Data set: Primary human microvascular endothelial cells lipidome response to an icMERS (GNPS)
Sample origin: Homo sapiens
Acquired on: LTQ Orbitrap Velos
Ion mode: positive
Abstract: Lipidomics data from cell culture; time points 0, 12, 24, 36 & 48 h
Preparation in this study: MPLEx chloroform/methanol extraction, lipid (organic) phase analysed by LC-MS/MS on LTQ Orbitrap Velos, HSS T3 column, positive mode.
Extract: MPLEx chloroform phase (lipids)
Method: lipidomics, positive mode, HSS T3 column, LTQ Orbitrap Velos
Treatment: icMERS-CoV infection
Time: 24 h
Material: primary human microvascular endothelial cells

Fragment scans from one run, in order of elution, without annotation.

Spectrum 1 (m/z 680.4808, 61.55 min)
310.3108 29
311.2940 100
354.3367 52
511.2469 12
512.2455 30
567.3028 14
568.3083 73
606.3787 17
619.6121 14
624.3643 29

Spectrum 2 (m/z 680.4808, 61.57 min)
311.2826 39
354.4075 16
426.3295 11
568.3516 14
619.6817 16
623.5580 16
624.4033 95
645.6599 21
662.5587 100
663.6616 36

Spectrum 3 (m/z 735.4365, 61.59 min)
184.0674 36
185.0396 4
322.0208 25
361.3764 35
379.3421 100
593.6791 3
594.6230 4
716.8036 7
718.2844 47

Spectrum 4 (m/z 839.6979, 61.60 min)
184.0238 100
468.5628 35
469.5447 56
470.5369 16
654.5594 20
656.6169 7
779.5748 10
780.5869 44
781.6518 2
821.6888 27

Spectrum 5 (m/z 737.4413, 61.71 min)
322.0235 19
324.0840 29
362.4257 16
363.3889 25
379.4151 97
380.4061 51
381.4023 71
613.6327 14
718.8511 15
720.2521 100

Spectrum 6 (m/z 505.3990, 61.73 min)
109.0461 6
123.1386 12
137.1277 11
151.1356 13
165.1903 7
179.1948 7
447.4600 8
486.5346 13
487.5599 100
488.5533 9

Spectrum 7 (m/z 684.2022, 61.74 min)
149.0449 31
221.0844 44
225.0430 29
281.0510 18
285.0096 20
341.0178 100
355.0700 68
359.0284 82
400.9846 17
429.0884 43

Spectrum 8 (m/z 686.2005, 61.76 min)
149.0449 57
221.0845 68
225.0432 45
341.0179 88
342.0181 52
343.0155 100
355.0702 51
357.0677 58
359.0284 76
361.0265 88

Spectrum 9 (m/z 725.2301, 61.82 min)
361.2610 29
362.2674 14
364.2455 100
365.2291 45
453.4754 13
577.5378 18
669.6503 25
706.6721 36
707.6918 91
708.5011 21

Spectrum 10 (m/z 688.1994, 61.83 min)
149.0450 46
221.0845 47
223.0811 37
342.0175 36
343.0155 100
344.0161 41
345.0139 41
357.0682 72
361.0264 85
431.0874 36

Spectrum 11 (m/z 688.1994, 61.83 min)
255.2144 16
283.2886 33
311.3178 19
357.0768 22
429.1176 18
430.1523 29
431.0976 100
432.0950 61
433.0979 93
671.7145 30

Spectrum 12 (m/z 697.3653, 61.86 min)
305.2977 24
311.3059 34
312.3598 6
323.3082 100
340.1780 39
639.7332 8
641.4169 40
678.6230 24
679.6954 56
680.3760 79

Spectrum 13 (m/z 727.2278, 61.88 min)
364.3699 31
365.3112 28
388.4059 44
419.2250 39
475.3683 72
586.7603 35
625.6991 27
670.0040 33
708.7697 26
709.8757 100

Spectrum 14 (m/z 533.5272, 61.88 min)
95.0853 59
109.1011 99
111.1167 39
113.0596 92
123.1168 100
137.0962 41
137.1326 83
151.1482 76
155.1067 45
533.5231 86

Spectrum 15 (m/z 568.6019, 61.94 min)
267.3145 10
268.3035 11
272.3058 2
282.3432 2
300.3372 100
301.3184 6
328.3888 4
549.5932 9
550.5987 12
551.5539 2

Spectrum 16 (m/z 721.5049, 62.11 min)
95.0853 2
124.9997 5
184.0734 100
185.0770 12
365.3412 23
366.3447 27

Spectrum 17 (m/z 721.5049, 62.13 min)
184.0699 59
336.0311 11
365.3746 100
366.3676 53
580.5993 17
591.4628 15
592.5236 13
702.8193 7
703.7908 16
704.6520 23

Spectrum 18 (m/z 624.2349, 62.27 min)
147.0657 10
149.0450 38
207.0326 19
221.0846 100
225.0432 61
239.0951 34
281.0512 30
295.1031 38
299.0618 23
369.1223 11

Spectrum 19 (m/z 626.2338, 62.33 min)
149.0449 49
221.0844 100
222.0848 31
223.0809 40
225.0430 58
227.0394 24
239.0950 35
281.0510 23
295.1029 28
297.1007 22

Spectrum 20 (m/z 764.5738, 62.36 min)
184.0345 32
255.1966 10
256.2123 9
467.3701 66
491.3481 100
575.5007 45
579.5555 57
729.6433 14
746.7728 9
747.6840 20

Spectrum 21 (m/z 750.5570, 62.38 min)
184.0732 100
185.0654 20
364.2605 49
387.3269 21
390.3749 80
451.4828 21
603.5825 24
609.6230 17
694.6840 19
732.7387 42

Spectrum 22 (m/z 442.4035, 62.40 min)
283.3513 4
338.4047 100
424.3195 6
425.3851 5

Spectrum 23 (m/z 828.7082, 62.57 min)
184.0437 100
185.0402 16
643.6166 4
687.6768 11
785.5915 4
810.7507 29

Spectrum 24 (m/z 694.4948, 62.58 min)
95.0847 24
184.0724 36
214.8693 17
294.7336 18
309.2791 63
311.2923 45
323.3313 100
356.3897 94
409.2645 26
418.0138 20

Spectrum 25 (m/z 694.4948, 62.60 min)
309.3438 15
356.4395 17
409.3497 12
634.6842 13
636.6685 13
638.6262 15
659.6752 25
675.9742 19
676.7614 100
677.6334 66

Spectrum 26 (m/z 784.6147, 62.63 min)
184.0783 4
364.3403 2
391.4128 17
392.3400 89
393.3035 100
394.2750 36
643.6343 94
725.6544 2
765.6805 7
766.6687 27

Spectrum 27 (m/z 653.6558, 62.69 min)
295.2237 4
341.3139 6
369.2062 6
427.4994 5
541.4948 5
595.6710 8
597.5090 100
617.7473 4
635.6977 49
636.6804 20

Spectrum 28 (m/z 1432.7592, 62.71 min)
809.3638 31
813.7755 21
821.6592 28
1069.2266 20
1092.9495 30
1215.1118 19
1248.2933 39
1271.0623 32
1387.3951 47
1415.0770 100

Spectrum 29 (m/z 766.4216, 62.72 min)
102.1276 4
125.0003 3
184.0733 100
236.2376 8
264.2689 11
294.3154 50
295.3189 51
296.3234 5
340.3213 6
641.5868 3

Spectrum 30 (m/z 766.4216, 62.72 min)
184.0645 61
294.3276 100
295.3266 70
581.6722 36
586.6959 43
625.6216 55
710.6576 34
723.7387 45
748.7571 67
749.6853 45
